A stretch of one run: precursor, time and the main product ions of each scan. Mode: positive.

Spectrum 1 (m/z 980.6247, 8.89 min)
#m/z | norm. int.
643.291 | 100
644.296 | 40
360.324 | 14
645.302 | 9
646.305 | 8
643.391 | 7
361.266 | 7
507.404 | 7
661.309 | 7
363.282 | 6
510.580 | 6
502.500 | 6
482.549 | 6
496.290 | 5
339.334 | 5
756.551 | 5
494.573 | 5
507.566 | 5

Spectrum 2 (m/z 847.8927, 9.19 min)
#m/z | norm. int.
184.071 | 100
510.559 | 47
509.311 | 36
511.562 | 24
510.312 | 15
185.074 | 14
508.584 | 11
512.570 | 10
845.713 | 8
481.512 | 7
507.514 | 7
511.321 | 7
510.465 | 6
122.969 | 6
426.346 | 6
509.576 | 6
105.065 | 5
507.416 | 5

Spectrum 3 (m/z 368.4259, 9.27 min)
#m/z | norm. int.
368.426 | 100
149.136 | 12
315.940 | 12
280.296 | 11
324.322 | 11
141.129 | 11
64.970 | 11
114.941 | 10
119.089 | 10
220.177 | 10
329.072 | 10
257.258 | 10
311.198 | 10
108.088 | 9
187.093 | 9
264.285 | 9
99.044 | 9
271.173 | 9

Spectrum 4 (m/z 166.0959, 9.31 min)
#m/z | norm. int.
124.086 | 100
125.087 | 25
109.090 | 18
103.055 | 16
108.057 | 15
107.067 | 14
120.083 | 13
122.065 | 11
148.069 | 11
122.087 | 10
134.062 | 9
147.079 | 9
124.140 | 5
127.121 | 5

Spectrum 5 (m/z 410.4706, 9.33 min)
#m/z | norm. int.
410.471 | 100
123.115 | 4
99.137 | 4
264.287 | 4
367.762 | 3
265.265 | 3
158.193 | 3
99.044 | 3
175.168 | 3
127.043 | 3
164.928 | 3
186.210 | 3
237.916 | 3
249.257 | 3
127.110 | 3
157.099 | 3
214.247 | 3
264.257 | 3

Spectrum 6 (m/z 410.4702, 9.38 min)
#m/z | norm. int.
410.470 | 100
184.073 | 11
214.255 | 6
186.218 | 6
352.352 | 5
158.189 | 5
58.989 | 4
174.062 | 4
405.467 | 4
291.232 | 4
74.068 | 3
157.099 | 3
148.111 | 3
215.263 | 3
330.297 | 3
179.179 | 3
394.396 | 3
159.197 | 3

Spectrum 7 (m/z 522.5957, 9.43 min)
#m/z | norm. int.
522.590 | 100
520.579 | 33
480.504 | 26
272.292 | 19
335.398 | 15
506.548 | 14
520.894 | 13
157.132 | 12
151.102 | 12
254.281 | 12
123.120 | 12
132.104 | 12
187.140 | 12
282.313 | 11
482.534 | 11
268.295 | 11
457.410 | 11
505.432 | 11

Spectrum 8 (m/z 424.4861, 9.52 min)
#m/z | norm. int.
424.486 | 100
184.072 | 22
252.089 | 14
167.151 | 12
239.113 | 12
310.171 | 12
123.112 | 12
118.085 | 11
149.138 | 11
422.369 | 11
351.211 | 10
283.151 | 10
321.331 | 10
361.317 | 10
321.235 | 10
97.097 | 10
100.089 | 10
203.146 | 9

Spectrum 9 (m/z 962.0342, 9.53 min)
#m/z | norm. int.
482.528 | 100
480.514 | 55
483.531 | 24
481.520 | 21
481.580 | 16
484.525 | 12
398.437 | 10
480.283 | 10
419.353 | 10
429.220 | 9
540.582 | 9
470.320 | 9
941.650 | 9
393.292 | 9
480.409 | 9
164.005 | 9
511.579 | 9
620.578 | 9

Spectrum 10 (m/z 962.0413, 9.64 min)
#m/z | norm. int.
482.529 | 100
480.520 | 53
481.510 | 21
483.541 | 21
424.490 | 13
223.203 | 10
135.120 | 9
392.810 | 9
494.565 | 9
271.187 | 9
508.585 | 9
330.951 | 9
425.324 | 9
420.350 | 8
173.082 | 8
310.145 | 8
535.449 | 8
424.447 | 8

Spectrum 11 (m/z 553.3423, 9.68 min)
#m/z | norm. int.
497.283 | 100
498.285 | 45
550.627 | 41
551.635 | 35
441.216 | 20
493.538 | 19
473.349 | 18
442.224 | 17
319.774 | 17
254.286 | 16
550.777 | 15
550.545 | 15
405.437 | 14
327.250 | 14
123.118 | 12
487.412 | 12
282.311 | 12
551.436 | 12

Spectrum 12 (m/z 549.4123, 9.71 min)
#m/z | norm. int.
549.411 | 100
489.387 | 80
497.279 | 47
490.398 | 44
464.511 | 42
282.320 | 42
110.108 | 40
546.576 | 36
419.222 | 36
492.536 | 34
433.324 | 33
274.258 | 31
256.258 | 31
117.094 | 29
528.491 | 28
363.169 | 26
487.374 | 26
182.143 | 25

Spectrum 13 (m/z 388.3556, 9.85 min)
#m/z | norm. int.
286.307 | 100
107.051 | 90
111.049 | 84
203.136 | 79
296.313 | 79
386.339 | 74
121.097 | 71
126.059 | 69
132.068 | 68
345.273 | 65
177.153 | 63
211.091 | 63
373.327 | 62
202.157 | 60
217.076 | 60
259.123 | 60
97.099 | 57
302.293 | 57

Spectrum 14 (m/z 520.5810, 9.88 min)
#m/z | norm. int.
520.583 | 100
518.433 | 47
256.249 | 41
270.317 | 40
506.558 | 35
517.404 | 34
243.220 | 32
268.309 | 29
518.575 | 29
461.357 | 28
238.217 | 27
482.534 | 27
483.567 | 27
270.272 | 27
308.337 | 27
264.268 | 25
109.099 | 24
219.102 | 24

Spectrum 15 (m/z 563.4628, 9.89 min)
#m/z | norm. int.
563.464 | 100
561.419 | 67
310.313 | 55
503.435 | 41
504.437 | 33
282.278 | 30
501.432 | 24
282.314 | 23
501.382 | 22
443.393 | 22
504.457 | 21
327.328 | 20
267.276 | 17
167.096 | 15
183.175 | 14
132.100 | 14
514.401 | 14
409.449 | 14

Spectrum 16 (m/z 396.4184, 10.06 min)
#m/z | norm. int.
396.414 | 100
394.349 | 73
200.197 | 27
284.286 | 25
228.235 | 20
189.999 | 17
358.218 | 14
172.158 | 13
173.182 | 13
114.096 | 13
332.182 | 13
338.340 | 12
170.148 | 12
231.125 | 12
256.267 | 12
133.099 | 12
285.297 | 12
159.154 | 12

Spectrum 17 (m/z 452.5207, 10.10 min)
#m/z | norm. int.
452.523 | 100
200.237 | 17
258.277 | 13
408.459 | 13
108.084 | 12
125.073 | 12
256.272 | 11
394.411 | 11
165.169 | 11
450.458 | 11
206.094 | 11
109.062 | 11
450.417 | 11
293.290 | 10
450.493 | 10
138.131 | 10
226.265 | 10
200.204 | 10

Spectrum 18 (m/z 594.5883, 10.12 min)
#m/z | norm. int.
264.269 | 100
265.270 | 31
282.279 | 23
310.317 | 21
252.269 | 15
592.514 | 12
308.293 | 11
327.336 | 10
531.473 | 10
266.281 | 10
592.598 | 9
292.293 | 9
492.556 | 8
592.678 | 8
591.468 | 7
254.280 | 7
311.310 | 7
268.294 | 7

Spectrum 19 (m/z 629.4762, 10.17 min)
#m/z | norm. int.
629.475 | 100
627.533 | 36
177.108 | 23
264.270 | 22
627.475 | 22
260.114 | 16
195.142 | 15
296.693 | 15
622.455 | 14
316.308 | 13
135.105 | 13
189.158 | 13
320.329 | 13
124.083 | 13
125.131 | 12
318.204 | 12
433.404 | 12
110.058 | 12

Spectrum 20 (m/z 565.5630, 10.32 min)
#m/z | norm. int.
563.460 | 100
282.279 | 76
282.314 | 60
310.310 | 56
562.539 | 44
327.356 | 42
503.435 | 39
522.553 | 38
563.583 | 38
281.288 | 37
281.301 | 36
299.317 | 33
286.333 | 33
503.417 | 32
463.750 | 31
213.254 | 30
283.273 | 28
311.319 | 28

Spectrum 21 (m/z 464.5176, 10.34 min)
#m/z | norm. int.
464.514 | 100
102.130 | 20
242.287 | 18
364.343 | 16
318.846 | 15
166.097 | 14
375.264 | 14
228.227 | 13
328.281 | 13
462.495 | 13
127.153 | 13
212.230 | 13
392.335 | 13
443.227 | 13
187.147 | 13
374.240 | 13
230.249 | 12
200.205 | 12

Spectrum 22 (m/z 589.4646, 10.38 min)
#m/z | norm. int.
587.470 | 100
589.473 | 63
529.415 | 52
529.462 | 49
587.552 | 42
531.468 | 33
530.457 | 31
532.458 | 23
120.090 | 17
487.244 | 17
135.116 | 17
132.103 | 16
475.313 | 14
532.492 | 14
154.063 | 14
308.310 | 14
310.311 | 14
469.424 | 14

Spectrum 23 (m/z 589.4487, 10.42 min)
#m/z | norm. int.
531.475 | 100
474.321 | 81
587.470 | 81
587.541 | 70
310.309 | 66
531.442 | 62
530.480 | 57
470.433 | 56
529.442 | 55
111.114 | 54
325.329 | 51
532.460 | 51
527.953 | 49
125.138 | 48
197.090 | 48
530.372 | 48
161.147 | 46
282.329 | 46

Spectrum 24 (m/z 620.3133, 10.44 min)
#m/z | norm. int.
521.224 | 100
523.226 | 87
333.066 | 76
618.589 | 67
522.222 | 62
335.063 | 54
309.300 | 28
524.229 | 26
315.056 | 21
307.315 | 20
264.260 | 19
326.327 | 19
492.542 | 19
308.296 | 18
617.603 | 18
268.297 | 16
325.327 | 16
336.328 | 15

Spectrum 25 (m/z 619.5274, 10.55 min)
#m/z | norm. int.
619.523 | 100
617.495 | 35
264.262 | 32
308.292 | 20
307.299 | 17
353.352 | 17
303.230 | 17
616.611 | 16
295.185 | 15
557.472 | 15
151.114 | 14
560.508 | 14
123.118 | 14
256.264 | 13
161.074 | 13
325.193 | 13
149.129 | 13
162.082 | 13

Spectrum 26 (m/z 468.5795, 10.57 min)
#m/z | norm. int.
258.316 | 100
254.313 | 80
270.319 | 70
242.295 | 67
95.120 | 63
177.189 | 62
241.302 | 62
124.121 | 57
126.156 | 57
200.228 | 52
140.127 | 52
324.376 | 51
98.125 | 49
165.190 | 49
340.387 | 48
104.987 | 47
323.675 | 47
149.158 | 46

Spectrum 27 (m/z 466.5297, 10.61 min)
#m/z | norm. int.
466.533 | 100
464.511 | 44
450.504 | 20
242.283 | 15
287.174 | 15
125.127 | 14
254.285 | 13
138.061 | 12
464.349 | 12
241.269 | 11
240.257 | 10
359.030 | 10
331.135 | 9
228.271 | 9
228.228 | 9
298.341 | 9
230.246 | 8
454.804 | 8

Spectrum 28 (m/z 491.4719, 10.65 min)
#m/z | norm. int.
270.316 | 100
445.426 | 71
393.026 | 70
97.112 | 69
98.106 | 60
322.191 | 58
489.516 | 57
235.166 | 53
431.480 | 51
167.112 | 50
254.284 | 50
123.136 | 49
284.331 | 48
402.972 | 48
404.446 | 48
124.088 | 47
240.287 | 47
489.481 | 47

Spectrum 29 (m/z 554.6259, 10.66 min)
#m/z | norm. int.
554.626 | 100
311.337 | 97
270.314 | 71
312.339 | 23
372.390 | 15
552.681 | 12
536.654 | 12
282.353 | 11
271.317 | 11
254.320 | 10
283.354 | 9
552.699 | 9
288.330 | 8
289.337 | 8
551.709 | 8
284.307 | 8
298.351 | 7
258.314 | 7

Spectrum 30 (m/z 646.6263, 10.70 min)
#m/z | norm. int.
264.267 | 100
282.277 | 31
646.629 | 29
124.087 | 27
453.490 | 27
252.262 | 24
226.005 | 17
181.119 | 15
567.329 | 15
300.287 | 14
292.316 | 14
537.575 | 13
252.315 | 13
284.300 | 13
224.245 | 13
125.072 | 12
274.176 | 12
643.599 | 12

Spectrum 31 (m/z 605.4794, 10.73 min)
#m/z | norm. int.
605.476 | 100
545.461 | 35
543.431 | 31
603.461 | 30
282.317 | 28
494.525 | 25
268.302 | 23
485.439 | 23
543.480 | 21
520.584 | 21
284.297 | 19
588.610 | 18
149.128 | 18
285.012 | 18
105.066 | 17
521.574 | 17
214.095 | 17
338.344 | 17

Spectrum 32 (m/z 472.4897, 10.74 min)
#m/z | norm. int.
472.487 | 100
469.530 | 18
470.505 | 13
259.283 | 11
304.306 | 11
456.419 | 11
97.104 | 11
382.300 | 11
109.095 | 11
111.123 | 11
124.090 | 11
239.100 | 11
152.148 | 10
279.972 | 10
426.404 | 10
103.041 | 9
145.094 | 9
268.292 | 9

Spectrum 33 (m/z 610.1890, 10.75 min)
#m/z | norm. int.
355.071 | 100
282.314 | 54
299.063 | 49
419.002 | 37
221.088 | 35
239.100 | 32
356.073 | 31
149.046 | 29
482.532 | 22
285.080 | 22
357.076 | 20
225.038 | 20
240.097 | 19
416.041 | 19
281.052 | 18
358.070 | 18
400.991 | 16
268.986 | 16

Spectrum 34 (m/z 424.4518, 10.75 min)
#m/z | norm. int.
424.455 | 100
256.262 | 17
200.205 | 15
228.237 | 13
184.169 | 11
98.091 | 9
280.296 | 9
282.334 | 9
270.278 | 9
205.076 | 9
184.072 | 8
422.182 | 8
380.417 | 7
149.978 | 7
228.863 | 7
389.061 | 7
202.209 | 7
214.258 | 7

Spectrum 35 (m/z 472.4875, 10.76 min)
#m/z | norm. int.
472.488 | 100
469.517 | 26
470.525 | 25
470.370 | 17
468.356 | 12
202.079 | 11
229.125 | 11
125.140 | 11
391.453 | 11
448.091 | 11
433.460 | 10
262.270 | 10
112.129 | 10
391.390 | 10
305.232 | 9
456.410 | 9
375.382 | 9
175.120 | 9

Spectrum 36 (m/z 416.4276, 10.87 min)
#m/z | norm. int.
416.426 | 100
306.109 | 12
414.309 | 11
123.120 | 10
375.094 | 9
106.067 | 8
286.310 | 8
129.071 | 8
357.256 | 8
193.160 | 8
132.101 | 8
383.728 | 8
408.796 | 7
209.142 | 7
333.285 | 7
99.076 | 7
112.114 | 7
372.241 | 7

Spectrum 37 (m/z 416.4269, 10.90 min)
#m/z | norm. int.
416.427 | 100
363.213 | 10
151.142 | 10
284.084 | 9
320.178 | 9
324.381 | 9
414.387 | 8
181.003 | 8
311.179 | 8
151.000 | 8
333.270 | 8
395.163 | 8
205.119 | 8
235.088 | 8
213.110 | 7
169.107 | 7
378.412 | 7
200.120 | 7

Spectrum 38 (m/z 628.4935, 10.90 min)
#m/z | norm. int.
560.504 | 100
561.513 | 29
282.321 | 21
165.160 | 19
626.509 | 15
331.342 | 12
95.089 | 12
325.299 | 12
232.107 | 12
444.509 | 12
166.124 | 11
286.303 | 11
313.268 | 11
464.527 | 11
137.131 | 10
111.060 | 10
559.341 | 10
337.263 | 10

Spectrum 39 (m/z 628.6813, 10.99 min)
#m/z | norm. int.
560.672 | 100
561.677 | 59
562.668 | 19
561.742 | 14
467.519 | 10
128.110 | 10
556.688 | 9
560.410 | 9
352.242 | 9
371.027 | 9
466.655 | 9
444.418 | 9
485.511 | 9
494.680 | 9
523.632 | 8
612.646 | 8
569.672 | 8
137.150 | 8

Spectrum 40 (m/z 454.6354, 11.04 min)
#m/z | norm. int.
452.655 | 100
129.104 | 8
129.165 | 8
224.259 | 7
136.153 | 7
314.844 | 7
104.020 | 7
203.163 | 6
429.058 | 6
452.345 | 6
291.215 | 6
149.189 | 6
287.313 | 6
108.110 | 6
226.962 | 6
132.140 | 5
135.150 | 5
272.251 | 5

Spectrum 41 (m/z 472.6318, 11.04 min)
#m/z | norm. int.
469.670 | 100
165.162 | 58
234.128 | 58
81.052 | 54
371.425 | 54
424.012 | 54
124.123 | 53
470.675 | 46
223.162 | 46
288.258 | 45
394.031 | 45
470.519 | 43
354.308 | 40
266.959 | 38
268.208 | 37
371.340 | 35
113.141 | 33
415.463 | 33

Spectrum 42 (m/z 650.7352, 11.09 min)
#m/z | norm. int.
264.303 | 100
265.313 | 22
647.607 | 21
282.317 | 18
648.834 | 17
286.317 | 16
633.730 | 15
252.301 | 15
647.715 | 15
482.587 | 14
648.660 | 12
648.718 | 12
280.338 | 11
164.049 | 10
266.319 | 10
331.390 | 10
132.118 | 10
635.719 | 9

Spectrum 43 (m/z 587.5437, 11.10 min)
#m/z | norm. int.
306.275 | 100
308.287 | 67
305.290 | 43
323.304 | 31
325.321 | 25
326.324 | 22
307.280 | 20
587.547 | 20
531.486 | 17
584.606 | 16
396.457 | 16
260.861 | 15
256.061 | 14
306.337 | 14
245.218 | 13
407.203 | 13
584.510 | 13
313.317 | 12

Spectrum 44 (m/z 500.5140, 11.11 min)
#m/z | norm. int.
500.512 | 100
497.546 | 34
254.280 | 26
188.827 | 20
479.538 | 20
240.267 | 19
492.943 | 17
498.501 | 17
498.543 | 16
124.117 | 14
215.175 | 13
269.299 | 13
245.264 | 13
481.521 | 13
264.270 | 13
118.083 | 12
129.143 | 12
258.270 | 12

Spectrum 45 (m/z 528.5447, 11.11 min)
#m/z | norm. int.
525.598 | 100
528.545 | 95
526.595 | 47
525.676 | 27
269.288 | 23
526.529 | 20
102.097 | 19
251.158 | 19
501.061 | 18
526.443 | 18
223.179 | 18
147.081 | 16
284.284 | 16
189.098 | 16
256.284 | 16
283.318 | 16
109.098 | 16
435.981 | 15

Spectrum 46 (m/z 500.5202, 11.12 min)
#m/z | norm. int.
500.518 | 100
497.537 | 41
498.551 | 26
256.284 | 19
479.529 | 16
415.021 | 14
148.983 | 13
162.104 | 13
240.258 | 12
109.105 | 12
254.275 | 12
264.271 | 12
93.933 | 12
215.179 | 12
223.088 | 12
283.318 | 12
207.175 | 12
255.284 | 12

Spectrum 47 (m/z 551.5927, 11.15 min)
#m/z | norm. int.
270.277 | 100
311.297 | 84
492.555 | 76
282.319 | 52
254.285 | 42
510.562 | 41
298.305 | 36
493.563 | 35
534.575 | 31
271.312 | 25
286.319 | 24
282.273 | 24
256.263 | 22
296.331 | 21
161.064 | 19
278.282 | 18
226.253 | 18
121.104 | 17

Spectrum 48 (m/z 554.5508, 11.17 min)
#m/z | norm. int.
554.555 | 100
311.293 | 72
270.280 | 49
282.311 | 27
254.282 | 22
493.560 | 18
552.602 | 17
312.293 | 15
551.639 | 14
283.268 | 14
535.563 | 13
534.554 | 12
464.522 | 12
283.319 | 11
284.328 | 11
494.542 | 10
552.559 | 9
492.555 | 9

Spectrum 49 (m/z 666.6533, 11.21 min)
#m/z | norm. int.
264.274 | 100
282.293 | 34
252.275 | 33
510.577 | 28
511.579 | 24
247.244 | 15
263.268 | 14
630.654 | 14
261.253 | 14
283.177 | 13
247.267 | 13
239.166 | 13
384.394 | 13
238.260 | 13
143.081 | 12
259.235 | 12
265.280 | 12
286.329 | 12

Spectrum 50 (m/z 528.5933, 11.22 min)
#m/z | norm. int.
525.645 | 100
528.589 | 81
526.642 | 67
283.347 | 25
526.576 | 20
524.546 | 18
254.304 | 17
102.098 | 16
190.123 | 15
526.467 | 15
524.642 | 14
282.341 | 14
272.270 | 13
209.232 | 13
134.085 | 12
272.316 | 12
301.351 | 12
404.678 | 12

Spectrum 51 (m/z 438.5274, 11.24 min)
#m/z | norm. int.
438.529 | 100
200.231 | 15
214.240 | 13
114.144 | 11
186.216 | 11
284.340 | 10
396.477 | 10
394.303 | 10
436.296 | 10
244.141 | 9
162.072 | 9
315.345 | 9
390.464 | 9
413.296 | 9
280.334 | 9
122.109 | 8
270.305 | 8
436.516 | 8

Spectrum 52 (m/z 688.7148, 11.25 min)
#m/z | norm. int.
688.716 | 100
166.120 | 39
619.618 | 38
686.540 | 32
686.701 | 25
83.054 | 17
168.094 | 17
522.672 | 17
639.750 | 16
620.618 | 16
297.317 | 16
323.205 | 15
538.722 | 14
475.567 | 14
669.564 | 14
404.385 | 14
589.579 | 14
319.275 | 13

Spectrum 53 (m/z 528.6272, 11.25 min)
#m/z | norm. int.
525.673 | 100
528.623 | 81
526.668 | 42
526.613 | 27
123.139 | 14
329.248 | 13
401.285 | 12
162.072 | 10
205.218 | 10
272.795 | 10
423.008 | 10
124.109 | 10
260.198 | 10
258.310 | 9
525.764 | 9
254.314 | 9
347.126 | 9
282.309 | 9

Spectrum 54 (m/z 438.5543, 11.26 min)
#m/z | norm. int.
214.249 | 100
124.111 | 83
244.267 | 79
111.111 | 72
251.280 | 71
270.336 | 70
387.284 | 66
200.238 | 59
140.167 | 58
348.359 | 58
383.054 | 57
242.295 | 56
338.398 | 56
383.288 | 54
242.190 | 52
325.275 | 51
163.024 | 48
285.343 | 46

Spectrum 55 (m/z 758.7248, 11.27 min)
#m/z | norm. int.
184.110 | 100
758.735 | 11
185.116 | 11
620.763 | 8
689.775 | 7
522.696 | 7
619.647 | 7
699.806 | 7
124.121 | 7
696.174 | 7
216.964 | 6
89.943 | 6
132.138 | 6
756.712 | 6
123.102 | 6
279.148 | 6
755.809 | 6
186.112 | 6

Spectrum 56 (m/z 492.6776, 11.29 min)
#m/z | norm. int.
492.681 | 100
490.667 | 24
110.899 | 12
124.120 | 12
117.030 | 10
163.193 | 10
423.715 | 10
488.854 | 10
139.156 | 9
476.520 | 9
111.151 | 9
251.234 | 9
452.781 | 9
109.127 | 9
208.186 | 8
164.162 | 8
379.280 | 8
353.915 | 8

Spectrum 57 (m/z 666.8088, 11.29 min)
#m/z | norm. int.
511.692 | 100
510.692 | 96
282.350 | 62
283.351 | 60
466.657 | 59
631.819 | 49
518.601 | 42
92.110 | 36
490.535 | 35
139.116 | 34
185.202 | 34
355.270 | 34
283.246 | 33
517.630 | 33
287.240 | 33
125.098 | 32
128.129 | 31
584.834 | 30

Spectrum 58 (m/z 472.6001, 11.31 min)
#m/z | norm. int.
469.653 | 100
470.492 | 76
139.106 | 51
225.243 | 42
310.378 | 42
315.336 | 42
116.096 | 41
325.295 | 41
470.761 | 41
176.104 | 39
429.386 | 38
308.361 | 36
109.129 | 35
470.653 | 34
111.119 | 32
245.260 | 29
405.397 | 28
205.138 | 27

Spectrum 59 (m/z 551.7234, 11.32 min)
#m/z | norm. int.
264.330 | 100
492.671 | 44
265.332 | 30
549.724 | 27
268.328 | 15
256.317 | 14
283.353 | 13
311.372 | 13
536.688 | 13
312.371 | 12
228.287 | 12
282.347 | 11
95.057 | 10
534.678 | 10
548.742 | 10
250.311 | 10
549.602 | 10
135.148 | 10

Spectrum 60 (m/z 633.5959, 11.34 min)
#m/z | norm. int.
264.306 | 100
633.596 | 53
631.593 | 39
631.688 | 35
265.315 | 30
573.560 | 22
574.584 | 22
282.319 | 18
252.302 | 17
303.720 | 17
268.304 | 17
562.597 | 17
127.104 | 16
238.288 | 16
573.612 | 16
589.417 | 16
152.093 | 15
630.704 | 15

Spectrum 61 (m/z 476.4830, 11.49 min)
#m/z | norm. int.
476.486 | 100
476.476 | 84
430.355 | 32
444.251 | 30
302.120 | 28
371.248 | 25
430.433 | 25
206.153 | 23
429.428 | 23
189.160 | 21
415.366 | 21
204.916 | 21
443.430 | 21
110.062 | 20
133.086 | 20
304.096 | 20
242.292 | 20
265.271 | 19

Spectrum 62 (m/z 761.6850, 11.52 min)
#m/z | norm. int.
184.094 | 100
759.660 | 20
482.588 | 17
701.674 | 9
522.654 | 9
757.692 | 8
185.097 | 7
523.664 | 7
761.692 | 6
759.698 | 6
173.163 | 6
759.885 | 6
339.346 | 6
759.335 | 6
375.357 | 5
109.086 | 5
125.113 | 5
758.719 | 5

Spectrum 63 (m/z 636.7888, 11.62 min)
#m/z | norm. int.
264.333 | 100
250.310 | 47
634.876 | 32
633.672 | 23
634.753 | 21
465.699 | 17
211.259 | 16
301.284 | 15
634.976 | 15
354.429 | 14
165.062 | 13
194.164 | 13
417.426 | 13
280.336 | 13
261.170 | 13
341.377 | 13
266.332 | 12
297.195 | 12

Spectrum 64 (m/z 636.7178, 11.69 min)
#m/z | norm. int.
264.304 | 100
634.808 | 35
250.293 | 33
282.318 | 29
633.615 | 27
265.304 | 27
283.316 | 19
340.336 | 19
619.704 | 18
634.673 | 18
252.302 | 18
337.311 | 16
501.446 | 15
109.118 | 14
262.277 | 13
356.345 | 13
337.354 | 12
268.294 | 12

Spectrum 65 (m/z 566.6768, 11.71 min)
#m/z | norm. int.
282.340 | 100
520.632 | 31
311.316 | 27
150.041 | 26
464.567 | 24
564.641 | 23
510.602 | 21
283.345 | 20
566.673 | 20
521.634 | 19
254.307 | 19
264.304 | 18
268.321 | 18
122.093 | 16
284.320 | 15
511.602 | 15
564.570 | 14
324.368 | 13

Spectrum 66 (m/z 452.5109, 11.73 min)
#m/z | norm. int.
452.511 | 100
254.299 | 8
228.245 | 8
226.264 | 6
436.514 | 6
200.210 | 4
256.278 | 4
437.519 | 3
214.263 | 3
231.260 | 2
282.343 | 2
230.263 | 2
116.114 | 2
270.323 | 2
184.223 | 2
240.280 | 2
268.313 | 2
158.170 | 2

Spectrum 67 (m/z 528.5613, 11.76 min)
#m/z | norm. int.
528.560 | 100
525.613 | 84
526.634 | 41
526.602 | 24
262.255 | 18
391.062 | 17
99.110 | 15
213.119 | 15
526.748 | 15
208.166 | 14
282.312 | 14
186.185 | 13
121.069 | 13
189.066 | 12
318.194 | 12
254.294 | 11
283.082 | 11
422.255 | 11

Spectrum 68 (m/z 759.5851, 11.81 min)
#m/z | norm. int.
184.072 | 100
185.076 | 16
522.596 | 15
466.540 | 10
480.545 | 9
688.594 | 9
482.520 | 8
167.071 | 7
45.952 | 6
125.110 | 6
158.966 | 6
127.862 | 6
277.294 | 6
697.144 | 6
705.667 | 6
757.579 | 6
165.159 | 6
757.655 | 6

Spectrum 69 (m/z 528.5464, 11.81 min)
#m/z | norm. int.
525.607 | 100
528.549 | 55
525.324 | 11
526.603 | 11
526.535 | 10
526.553 | 10
241.280 | 8
272.286 | 8
169.136 | 7
511.466 | 7
271.309 | 7
436.486 | 7
257.298 | 7
404.418 | 7
437.498 | 7
504.509 | 7
254.281 | 6
438.490 | 6

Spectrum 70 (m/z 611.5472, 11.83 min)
#m/z | norm. int.
611.549 | 100
282.315 | 21
482.511 | 19
283.313 | 17
254.275 | 15
151.123 | 12
355.084 | 11
520.617 | 11
305.240 | 11
568.530 | 11
550.536 | 10
381.387 | 10
473.143 | 10
163.103 | 10
212.227 | 10
316.288 | 10
569.564 | 9
474.363 | 9

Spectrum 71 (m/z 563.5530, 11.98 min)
#m/z | norm. int.
264.268 | 100
282.279 | 50
282.319 | 39
252.271 | 33
308.297 | 27
283.281 | 20
284.295 | 18
265.277 | 17
520.566 | 16
325.320 | 15
254.284 | 13
299.304 | 12
109.101 | 11
268.299 | 11
548.543 | 11
281.290 | 10
292.327 | 10
257.271 | 9

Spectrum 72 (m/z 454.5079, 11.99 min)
#m/z | norm. int.
454.508 | 100
254.290 | 21
452.492 | 21
226.260 | 16
230.252 | 16
258.285 | 15
437.497 | 11
436.500 | 10
200.202 | 10
227.259 | 9
202.223 | 8
198.223 | 7
282.321 | 6
213.253 | 6
407.951 | 6
255.290 | 5
199.233 | 5
120.104 | 4

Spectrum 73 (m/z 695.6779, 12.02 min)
#m/z | norm. int.
695.681 | 100
693.830 | 38
538.633 | 37
540.710 | 33
187.140 | 29
297.297 | 28
244.141 | 27
132.115 | 26
176.131 | 26
325.341 | 26
538.683 | 26
361.292 | 26
203.860 | 25
221.020 | 25
466.546 | 25
125.140 | 25
316.114 | 25
99.127 | 24

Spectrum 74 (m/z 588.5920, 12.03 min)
#m/z | norm. int.
308.325 | 100
588.587 | 94
585.592 | 63
325.353 | 41
307.341 | 34
586.593 | 20
309.328 | 16
326.356 | 12
195.143 | 12
288.947 | 10
509.611 | 7
586.701 | 7
107.078 | 7
144.092 | 7
207.821 | 7
166.114 | 7
371.296 | 6
100.089 | 6

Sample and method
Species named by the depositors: Pseudomonas aeruginosa group
MS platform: maXis
Material: sputum culture in artificial CF medium
Setting: pH 8
Data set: WinCF pH Experiments
MassIVE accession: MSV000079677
